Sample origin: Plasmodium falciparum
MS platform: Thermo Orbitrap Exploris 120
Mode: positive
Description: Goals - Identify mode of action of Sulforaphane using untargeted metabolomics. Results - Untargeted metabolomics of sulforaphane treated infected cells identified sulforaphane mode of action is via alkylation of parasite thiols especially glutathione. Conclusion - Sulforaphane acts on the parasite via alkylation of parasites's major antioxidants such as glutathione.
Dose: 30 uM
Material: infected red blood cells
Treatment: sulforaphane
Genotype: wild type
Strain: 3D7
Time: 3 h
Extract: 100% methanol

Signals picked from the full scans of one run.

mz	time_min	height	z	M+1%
114.091	3.75	3.0e5	-	-
222.112	3.75	2.5e5	-	-
539.523	3.75	2.5e5	-	-
972.676	3.75	2.3e5	-	-
815.636	3.77	9.4e5	-	-
761.529	3.77	9.0e5	-	-
414.235	3.77	8.9e5	-	-
87.848	3.77	8.1e5	-	-
779.578	3.77	6.9e5	-	-
330.337	3.77	4.6e5	-	-
766.575	3.77	4.5e5	-	-
762.549	3.77	3.8e5	-	-
601.519	3.77	3.6e5	-	-
313.274	3.77	3.5e5	-	-
166.086	3.77	3.1e5	-	-
633.528	3.77	3.0e5	-	-
772.620	3.78	1.0e6	-	-
611.544	3.78	7.7e5	-	-
95.060	3.78	6.7e5	-	-
796.622	3.78	4.9e5	-	-
80.037	3.80	3.2e5	-	-
85.395	3.80	3.1e5	-	-
769.592	3.81	4.2e5	-	-
802.688	3.81	2.4e5	-	-
786.562	3.83	4.2e5	-	-
815.564	3.83	3.3e5	-	-
746.605	3.84	1.9e6	-	-
472.358	3.84	5.9e5	-	-
79.838	3.86	1.5e6	-	-
761.634	3.86	1.5e6	-	-
754.566	3.86	5.0e5	-	-
865.580	3.86	4.8e5	-	-
81.842	3.86	4.3e5	-	-
720.589	3.87	7.6e5	-	-
90.410	3.87	6.2e5	-	-
797.625	3.87	3.1e5	-	-
203.139	3.87	2.7e5	-	-
705.591	3.89	9.1e5	-	-
729.527	3.89	2.9e5	-	-
699.257	3.89	2.9e5	-	-
